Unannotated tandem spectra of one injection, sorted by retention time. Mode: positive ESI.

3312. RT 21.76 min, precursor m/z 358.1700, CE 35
m/z (Th) | rel_int
---: | ---:
294.9724 | 100.00
340.7812 | 41.80
258.9095 | 31.71
294.2529 | 22.53
340.1328 | 16.82
258.1206 | 9.75
114.9676 | 6.36
179.0163 | 3.06

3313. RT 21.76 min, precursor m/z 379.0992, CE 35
m/z (Th) | rel_int
---: | ---:
277.0703 | 100.00
361.1154 | 70.07
247.0210 | 66.36
181.0325 | 55.22
273.1345 | 49.32
271.8527 | 47.17
137.1025 | 37.43
349.3145 | 36.35
313.1551 | 32.47
264.9493 | 31.93
228.9002 | 27.71
344.3685 | 22.71
212.0862 | 20.89
362.3720 | 17.99

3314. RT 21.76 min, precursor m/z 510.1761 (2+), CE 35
m/z (Th) | rel_int
---: | ---:
406.0275 | 100.00
339.4577 | 15.49
278.9681 | 9.47
412.4337 | 8.33
322.5835 | 8.30
242.0235 | 7.36
492.3749 | 7.17
301.9744 | 6.12
327.1053 | 5.99
334.0382 | 5.74
475.0478 | 5.58
378.2864 | 4.96
491.4814 | 4.86
333.2664 | 4.67

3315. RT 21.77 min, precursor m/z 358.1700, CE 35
m/z (Th) | rel_int
---: | ---:
294.8280 | 100.00
341.0408 | 77.78
296.0642 | 76.76
340.3702 | 45.46
258.7559 | 38.94
341.8016 | 28.12
208.9338 | 20.42
259.8718 | 17.77
196.1125 | 7.51
151.1299 | 7.36
271.1761 | 6.24
313.0234 | 5.98
225.9836 | 5.29
331.3177 | 5.00

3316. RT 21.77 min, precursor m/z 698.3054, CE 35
m/z (Th) | rel_int
---: | ---:
529.0204 | 100.00
582.9095 | 99.17
526.2216 | 97.75
653.1926 | 86.91
450.4273 | 79.79
484.4445 | 79.69
221.2107 | 56.59
634.8587 | 39.09
636.2731 | 24.94

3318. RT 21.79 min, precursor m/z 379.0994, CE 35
m/z (Th) | rel_int
---: | ---:
361.0029 | 100.00
277.1893 | 68.16
312.0956 | 51.95
180.9737 | 45.31
332.1321 | 44.21
275.9721 | 40.55
321.0829 | 37.79
235.1274 | 37.23
247.0184 | 35.91
316.3058 | 29.69
317.2628 | 25.15
230.0130 | 17.63
271.3329 | 17.60
315.1266 | 15.80

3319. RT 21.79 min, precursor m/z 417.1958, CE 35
m/z (Th) | rel_int
---: | ---:
399.2628 | 100.00
169.0246 | 76.07
324.7134 | 39.50
351.0371 | 26.66
313.2047 | 21.23
371.1359 | 17.41
208.9268 | 16.19
397.9951 | 15.75
407.7699 | 15.10
122.8659 | 12.33
121.9927 | 11.77
328.2099 | 11.55
340.8302 | 9.05
176.0823 | 8.06

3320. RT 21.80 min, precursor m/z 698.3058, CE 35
m/z (Th) | rel_int
---: | ---:
585.2681 | 100.00
352.3632 | 86.13
254.0270 | 84.96
608.0566 | 73.44
489.3190 | 56.05
536.0591 | 55.08
359.3871 | 48.49
402.0120 | 43.75

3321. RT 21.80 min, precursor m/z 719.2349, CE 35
m/z (Th) | rel_int
---: | ---:
605.5760 | 100.00
537.8143 | 96.58
673.2762 | 88.53
702.3199 | 77.49
586.2083 | 71.00
512.2697 | 40.70
656.4238 | 38.01
532.6533 | 26.95

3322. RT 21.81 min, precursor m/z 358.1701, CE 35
m/z (Th) | rel_int
---: | ---:
295.9623 | 100.00
294.8984 | 84.42
259.8236 | 23.41
258.8573 | 22.86
114.9206 | 6.32
116.1294 | 5.71
312.9732 | 5.36
150.9811 | 5.09
270.1083 | 3.68
149.9576 | 3.61
299.3298 | 3.53

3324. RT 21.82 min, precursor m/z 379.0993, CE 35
m/z (Th) | rel_int
---: | ---:
275.8850 | 100.00
361.1127 | 98.29
333.0075 | 98.14
247.0189 | 87.30
271.9968 | 86.77
288.9332 | 78.32
230.7517 | 32.01
335.0643 | 28.10
342.1201 | 26.44
360.3449 | 24.84
216.0239 | 24.49
225.0948 | 21.44
276.9731 | 19.04
334.1985 | 17.82

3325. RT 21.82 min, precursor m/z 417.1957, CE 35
m/z (Th) | rel_int
---: | ---:
399.2988 | 100.00
370.9719 | 62.45
169.0337 | 52.00
313.1575 | 25.02
266.9964 | 18.37
208.8408 | 16.91
191.0287 | 13.62
369.1264 | 12.87
336.9398 | 11.52
352.9503 | 11.10
387.1996 | 9.40
296.0834 | 9.33
302.2580 | 8.78
393.0459 | 8.59

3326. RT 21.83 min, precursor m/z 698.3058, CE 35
m/z (Th) | rel_int
---: | ---:
679.5598 | 100.00
644.5879 | 83.25
493.1409 | 57.47
508.1355 | 51.07
409.2757 | 43.43
608.6087 | 41.60
467.0156 | 38.72
425.0275 | 21.01
568.2713 | 20.98
488.9198 | 15.66

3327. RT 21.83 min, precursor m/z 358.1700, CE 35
m/z (Th) | rel_int
---: | ---:
295.8817 | 100.00
294.8680 | 68.95
341.7758 | 55.52
340.7297 | 54.54
259.7722 | 34.77
258.8631 | 14.82
258.2071 | 10.59
209.8771 | 7.32
208.9797 | 5.23
151.0957 | 4.27
115.9300 | 4.05
234.1143 | 3.29
313.0939 | 3.16

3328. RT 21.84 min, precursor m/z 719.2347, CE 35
m/z (Th) | rel_int
---: | ---:
588.1265 | 100.00
585.9172 | 37.35
549.4750 | 32.59
360.5338 | 15.70

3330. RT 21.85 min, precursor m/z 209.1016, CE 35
m/z (Th) | rel_int
---: | ---:
162.8528 | 100.00
144.9761 | 10.08
191.0875 | 8.62

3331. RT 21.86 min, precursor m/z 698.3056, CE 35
m/z (Th) | rel_int
---: | ---:
689.1455 | 100.00
563.0792 | 77.39
503.3893 | 52.34
566.4263 | 41.55

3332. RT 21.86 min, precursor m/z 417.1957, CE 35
m/z (Th) | rel_int
---: | ---:
399.2439 | 100.00
169.0522 | 64.40
370.9869 | 56.49
311.8893 | 22.23
324.8165 | 17.24
132.9941 | 16.88
371.7019 | 15.56
313.6780 | 15.20
338.1448 | 14.71
352.3888 | 10.10
318.0210 | 9.44
250.8459 | 9.25
400.1062 | 8.95
162.9368 | 8.66

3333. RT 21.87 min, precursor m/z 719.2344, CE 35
m/z (Th) | rel_int
---: | ---:
622.2389 | 100.00
376.7884 | 50.05
450.6857 | 34.69
588.4417 | 27.86
387.1457 | 27.00
511.8527 | 26.71
701.2725 | 26.05

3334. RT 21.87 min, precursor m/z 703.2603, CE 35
m/z (Th) | rel_int
---: | ---:
363.2961 | 100.00
537.2123 | 96.58
497.1166 | 95.75
600.0207 | 68.16
639.9670 | 68.12
613.3091 | 54.74
605.3343 | 52.98
657.3101 | 45.48
541.1057 | 43.31
564.8723 | 31.49
535.9227 | 28.03

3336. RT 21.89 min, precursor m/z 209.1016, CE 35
m/z (Th) | rel_int
---: | ---:
162.9369 | 100.00
191.1087 | 11.80
145.0376 | 9.62
168.0081 | 3.17

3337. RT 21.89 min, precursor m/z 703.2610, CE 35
m/z (Th) | rel_int
---: | ---:
362.9390 | 100.00
482.1357 | 34.45
537.3638 | 30.81
569.0142 | 29.86
495.0356 | 23.27
657.0365 | 22.28
580.3254 | 21.08
466.2914 | 19.74
533.3001 | 17.21
618.8972 | 16.21
530.1220 | 12.41
536.1772 | 11.44
685.1297 | 8.38
492.0840 | 6.89

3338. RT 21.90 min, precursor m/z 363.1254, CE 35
m/z (Th) | rel_int
---: | ---:
231.1615 | 100.00
275.0343 | 48.56
317.2007 | 44.56
273.1134 | 37.65
345.3144 | 33.76
315.1573 | 23.52
229.2063 | 15.27
333.2725 | 14.51
282.0303 | 13.94
247.0593 | 11.64
259.1992 | 11.52
327.1726 | 11.19
316.2445 | 11.15
308.3668 | 11.08

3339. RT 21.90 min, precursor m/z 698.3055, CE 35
m/z (Th) | rel_int
---: | ---:
564.9374 | 100.00
523.2675 | 65.14
557.5408 | 59.08
681.7698 | 57.62
447.5279 | 48.90

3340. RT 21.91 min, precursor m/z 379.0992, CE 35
m/z (Th) | rel_int
---: | ---:
247.1635 | 100.00
305.0317 | 89.26
333.9474 | 86.43
179.0516 | 85.69
290.1176 | 76.07
336.1493 | 66.89
276.9788 | 65.48
202.2404 | 63.67
245.1516 | 63.04
362.3481 | 61.82
291.1892 | 58.74
344.3562 | 57.91
316.1826 | 46.78
323.1338 | 45.29

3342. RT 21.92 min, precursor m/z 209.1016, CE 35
m/z (Th) | rel_int
---: | ---:
162.8461 | 100.00
191.0998 | 13.64
144.8558 | 8.00
181.0943 | 3.51
168.0361 | 3.48

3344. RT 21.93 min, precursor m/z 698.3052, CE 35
m/z (Th) | rel_int
---: | ---:
609.0477 | 100.00
604.5797 | 80.57
491.3800 | 72.75
493.0671 | 63.23
615.0318 | 63.18
593.2641 | 58.35
662.9051 | 57.86
632.6133 | 43.31

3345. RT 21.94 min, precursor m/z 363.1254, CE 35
m/z (Th) | rel_int
---: | ---:
231.1766 | 100.00
258.1567 | 52.49
345.1250 | 52.49
275.0699 | 46.17
317.2397 | 33.30
273.2311 | 31.10
344.1184 | 22.71
259.0439 | 20.74
201.0575 | 18.63
315.2086 | 14.86
229.0681 | 14.50
280.8873 | 12.63
333.2149 | 12.38
354.2291 | 12.22

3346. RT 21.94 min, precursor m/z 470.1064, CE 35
m/z (Th) | rel_int
---: | ---:
423.9779 | 100.00
378.0743 | 14.15
276.0750 | 9.36
322.0879 | 4.83
335.9778 | 3.83
360.1093 | 3.82

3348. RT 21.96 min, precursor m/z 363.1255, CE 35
m/z (Th) | rel_int
---: | ---:
231.0951 | 100.00
317.0858 | 42.16
274.9968 | 42.09
345.1637 | 39.40
273.0218 | 31.01
296.1277 | 25.63
344.2649 | 24.05
303.1262 | 12.24
295.0062 | 12.19
333.2684 | 12.09
327.3056 | 11.54
258.9488 | 11.07
229.1784 | 10.20
315.1536 | 10.16

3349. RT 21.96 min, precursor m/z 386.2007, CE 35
m/z (Th) | rel_int
---: | ---:
282.1216 | 100.00
295.0773 | 40.65
368.1237 | 36.33
369.3234 | 20.87
200.1090 | 18.41
340.0960 | 16.06
371.3484 | 15.26
258.2412 | 15.04
277.0215 | 12.70
330.8682 | 12.62
316.3665 | 12.04
259.0393 | 10.91
178.2128 | 10.01
320.0660 | 8.62

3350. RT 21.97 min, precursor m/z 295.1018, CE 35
m/z (Th) | rel_int
---: | ---:
228.0464 | 100.00
277.0532 | 87.60
259.0082 | 87.26
249.0321 | 60.64
115.0086 | 60.40
271.8404 | 53.32
214.0949 | 48.39
205.2619 | 42.99
271.0330 | 38.67
241.1381 | 37.65
144.9338 | 33.94
96.9538 | 31.64
250.1600 | 30.10
132.9768 | 26.05

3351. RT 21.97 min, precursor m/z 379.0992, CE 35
m/z (Th) | rel_int
---: | ---:
336.1198 | 100.00
179.0928 | 75.63
305.2424 | 71.78
334.1338 | 58.11
247.2015 | 54.74
361.2125 | 51.12
324.0405 | 40.65
162.1089 | 34.33
338.9010 | 31.45
343.9026 | 31.20
362.0992 | 28.52
326.0411 | 23.40
287.9097 | 22.89
248.0362 | 19.98

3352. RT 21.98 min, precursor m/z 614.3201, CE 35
m/z (Th) | rel_int
---: | ---:
355.3337 | 100.00
484.2714 | 80.22
395.7833 | 67.29
548.1390 | 65.04
581.4266 | 49.17
591.1002 | 44.92
485.4163 | 44.12
406.1706 | 37.92
356.3547 | 31.20
595.3948 | 29.96
434.0189 | 28.96
432.4397 | 25.51
516.5736 | 25.05
502.5644 | 24.51

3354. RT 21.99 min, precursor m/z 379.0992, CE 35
m/z (Th) | rel_int
---: | ---:
305.1478 | 100.00
247.0013 | 98.97
179.0596 | 89.79
336.0943 | 80.71
161.9784 | 45.78
362.1872 | 38.35
361.1209 | 38.23
144.0271 | 36.40
334.2356 | 28.56
290.2532 | 25.81
290.9273 | 24.55
241.8227 | 16.02
273.1881 | 14.82
278.1141 | 13.72

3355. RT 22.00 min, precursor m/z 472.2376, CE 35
m/z (Th) | rel_int
---: | ---:
368.0382 | 100.00
426.1801 | 57.37
395.0437 | 22.84
425.1184 | 22.33
302.1868 | 20.28
264.0661 | 10.80
368.8193 | 8.48
380.0758 | 7.39
323.8464 | 7.25
294.8553 | 4.43
340.0634 | 3.89
345.1240 | 3.82
397.7626 | 3.17
453.4679 | 3.15

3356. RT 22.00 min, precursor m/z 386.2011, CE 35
m/z (Th) | rel_int
---: | ---:
368.1254 | 100.00
282.1765 | 71.92
294.8263 | 67.63
365.9126 | 59.03
178.1437 | 38.04
115.0116 | 36.65
340.2030 | 31.88
259.2049 | 31.84
281.2206 | 31.32
349.8492 | 28.44
215.9972 | 22.11
342.3197 | 19.69
254.1648 | 18.80
374.3255 | 17.70

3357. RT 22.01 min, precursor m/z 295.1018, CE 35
m/z (Th) | rel_int
---: | ---:
228.1515 | 100.00
276.9642 | 60.35
271.3389 | 56.20
259.0183 | 46.70
114.9167 | 43.48
205.0003 | 32.62
144.9049 | 31.88
190.2035 | 23.46
240.8922 | 21.98
133.0267 | 21.03
214.0446 | 19.74
249.1226 | 17.71
97.0087 | 10.69
272.1540 | 10.28

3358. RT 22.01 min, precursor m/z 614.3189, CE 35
m/z (Th) | rel_int
---: | ---:
452.1365 | 100.00
485.1955 | 92.53
482.6603 | 70.80
443.7339 | 56.54
541.3140 | 50.49
422.1771 | 47.22
397.2635 | 42.99
481.9598 | 39.26
567.9686 | 35.91
396.0589 | 30.25
356.3396 | 28.81
481.1978 | 27.27
308.0533 | 21.24
550.2887 | 16.78

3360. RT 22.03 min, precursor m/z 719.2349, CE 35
m/z (Th) | rel_int
---: | ---:
615.6055 | 100.00
396.1055 | 91.65
377.0495 | 90.14
659.0034 | 69.09
549.2969 | 61.82
551.2370 | 45.39

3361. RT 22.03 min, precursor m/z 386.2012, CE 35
m/z (Th) | rel_int
---: | ---:
281.9319 | 100.00
294.8926 | 75.93
367.8167 | 40.01
258.9594 | 38.53
178.0679 | 34.57
319.0299 | 27.29
371.1123 | 25.66
366.1424 | 24.95
280.8039 | 24.45
329.2973 | 24.05
341.9744 | 20.20
236.9237 | 18.47
195.2030 | 17.03
377.0046 | 16.70

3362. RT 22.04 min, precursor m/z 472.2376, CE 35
m/z (Th) | rel_int
---: | ---:
368.0507 | 100.00
426.1565 | 55.81
264.0656 | 29.03
395.1340 | 21.30
425.1345 | 16.83
380.1672 | 10.64
302.1214 | 8.70
324.2347 | 5.50
345.1052 | 4.93
339.9579 | 4.72
295.0400 | 4.39
378.9084 | 4.19
454.5544 | 4.18
393.1087 | 3.72

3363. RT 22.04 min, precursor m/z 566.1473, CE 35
m/z (Th) | rel_int
---: | ---:
433.9681 | 100.00
226.1065 | 53.17
379.3876 | 47.73
548.1160 | 44.09
485.2147 | 35.77
432.8921 | 27.37
434.7506 | 24.91
323.9647 | 23.68
439.7385 | 12.40
502.0881 | 12.04
397.3216 | 10.93
437.4021 | 9.55
504.2059 | 8.69
260.9681 | 8.66

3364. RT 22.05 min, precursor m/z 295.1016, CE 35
m/z (Th) | rel_int
---: | ---:
228.1593 | 100.00
259.1032 | 68.85
277.0452 | 65.58
271.1669 | 60.89
114.8845 | 60.60
145.0147 | 54.20
205.0703 | 46.12
96.9667 | 39.92
190.0602 | 32.45
132.9937 | 29.71
241.0715 | 28.61
249.0526 | 26.29
214.1748 | 22.14
250.0966 | 16.87

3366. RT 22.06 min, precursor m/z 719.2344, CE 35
m/z (Th) | rel_int
---: | ---:
651.6622 | 100.00
549.2615 | 30.00
683.4773 | 29.91
420.3618 | 29.44
701.3115 | 28.27
541.0644 | 28.00
553.0735 | 25.49
629.1508 | 25.49
571.4104 | 14.59
464.9228 | 14.33
319.0843 | 12.73
378.9634 | 11.74

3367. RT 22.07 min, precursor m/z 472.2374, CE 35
m/z (Th) | rel_int
---: | ---:
368.0843 | 100.00
426.2197 | 35.69
395.0332 | 17.04
264.1900 | 10.68
425.0069 | 6.23
277.1064 | 4.73
454.2567 | 4.41
406.2586 | 3.96
290.1906 | 3.73
398.1188 | 3.47
380.2585 | 3.24

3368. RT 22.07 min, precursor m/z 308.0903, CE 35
m/z (Th) | rel_int
---: | ---:
178.9511 | 100.00
161.9311 | 27.66
233.0758 | 16.75
290.0396 | 12.98
205.8637 | 8.84
261.8898 | 5.90
243.7956 | 4.97
298.8042 | 4.35
129.9689 | 4.30
197.9837 | 3.91

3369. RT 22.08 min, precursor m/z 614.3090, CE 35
m/z (Th) | rel_int
---: | ---:
355.2021 | 100.00
485.1953 | 91.80
596.1345 | 76.71
351.1044 | 66.65
484.3603 | 60.94
320.1162 | 57.47
373.2081 | 51.17
522.1755 | 42.24
515.9731 | 40.80
406.3354 | 36.16
356.1623 | 33.57
567.8370 | 27.10
594.2963 | 25.83
378.3666 | 24.52

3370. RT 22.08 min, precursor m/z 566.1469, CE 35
m/z (Th) | rel_int
---: | ---:
379.2292 | 100.00
554.2596 | 73.10
522.3017 | 68.95
548.3010 | 59.86
395.2147 | 59.18
434.1577 | 43.14
494.0565 | 41.04
226.1309 | 41.02
499.0566 | 36.25
501.7952 | 34.91
271.2444 | 34.77
455.0964 | 34.72
476.0589 | 33.03
442.1732 | 32.13

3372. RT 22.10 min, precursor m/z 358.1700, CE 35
m/z (Th) | rel_int
---: | ---:
294.9980 | 100.00
340.8279 | 37.13
258.8635 | 27.54
340.1024 | 12.42
294.0510 | 9.83
208.8886 | 9.30
115.0271 | 6.67
258.0420 | 6.41

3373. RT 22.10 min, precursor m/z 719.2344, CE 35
m/z (Th) | rel_int
---: | ---:
573.9785 | 100.00
395.7781 | 91.55
586.6520 | 65.92
497.0771 | 63.38
597.4754 | 63.38
629.3726 | 34.45
538.9073 | 23.57
579.2501 | 23.57
230.8996 | 9.88

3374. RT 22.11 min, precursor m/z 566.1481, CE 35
m/z (Th) | rel_int
---: | ---:
522.2075 | 100.00
379.2172 | 57.28
476.4448 | 48.58
548.3583 | 44.92
374.0194 | 41.92
485.0245 | 30.10
490.9730 | 25.59
433.7281 | 24.63
393.2176 | 21.25
225.8713 | 17.04
434.5249 | 16.49
298.1898 | 15.75
378.0818 | 14.75
365.8286 | 14.33

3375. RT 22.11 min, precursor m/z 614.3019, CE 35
m/z (Th) | rel_int
---: | ---:
485.2964 | 100.00
552.3340 | 61.91
356.2922 | 43.58
483.9699 | 28.66
482.1697 | 26.93
596.6222 | 20.78
351.2506 | 18.68
409.1827 | 16.52
451.3455 | 15.72
452.2119 | 13.42
369.2737 | 12.90
464.4355 | 12.19
526.1587 | 9.06
355.3572 | 8.37

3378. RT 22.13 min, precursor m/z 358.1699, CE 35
m/z (Th) | rel_int
---: | ---:
294.9977 | 100.00
340.7706 | 51.27
258.8679 | 34.69
208.9599 | 14.10
294.1441 | 13.50
339.6742 | 7.36
114.9642 | 6.67
257.9674 | 5.04
226.0173 | 3.62
178.8390 | 3.31

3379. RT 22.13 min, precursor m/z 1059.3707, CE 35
m/z (Th) | rel_int
---: | ---:
575.5609 | 100.00

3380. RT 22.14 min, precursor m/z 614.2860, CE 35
m/z (Th) | rel_int
---: | ---:
568.1846 | 100.00
482.4230 | 47.07
596.0798 | 37.33
527.3982 | 27.17
438.0924 | 26.46
444.0314 | 25.27
485.1909 | 22.96
467.1456 | 22.50
552.2836 | 21.56
496.7275 | 18.58
316.0087 | 17.79
355.3335 | 15.73
570.4308 | 12.01
435.0865 | 9.83

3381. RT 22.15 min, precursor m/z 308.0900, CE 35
m/z (Th) | rel_int
---: | ---:
178.9897 | 100.00
161.9652 | 25.59
233.1474 | 14.04
290.2068 | 8.11
262.0738 | 5.39
205.9160 | 5.20
243.9555 | 3.88
143.9848 | 3.22

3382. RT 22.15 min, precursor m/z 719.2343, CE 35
m/z (Th) | rel_int
---: | ---:
381.1656 | 100.00
382.8867 | 90.09
647.7972 | 77.34
378.9949 | 69.82
630.8389 | 48.24
478.9832 | 36.62

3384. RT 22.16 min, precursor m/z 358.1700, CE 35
m/z (Th) | rel_int
---: | ---:
294.8529 | 100.00
340.8326 | 35.50
258.8214 | 29.03
208.8693 | 10.76
339.8817 | 7.32
114.9184 | 5.08

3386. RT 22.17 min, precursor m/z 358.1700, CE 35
m/z (Th) | rel_int
---: | ---:
295.9253 | 100.00
341.9122 | 44.70
294.9478 | 37.62
259.8194 | 36.50
340.3744 | 33.98
341.1185 | 30.40
151.1157 | 17.50
258.7702 | 14.97
209.9985 | 9.74
209.1252 | 9.32
115.0552 | 7.60
271.9777 | 7.12
294.2973 | 6.35
115.8918 | 5.83

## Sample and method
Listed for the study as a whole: Petroselinum crispum, blank sample
Acquired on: LTQ-FT (Thermo Fisher Scientific)
Sample: tissue: shoot; organism: Petroselinum crispum; cultivar: Paramount
Study: LC-MS analysis of parsley
Repository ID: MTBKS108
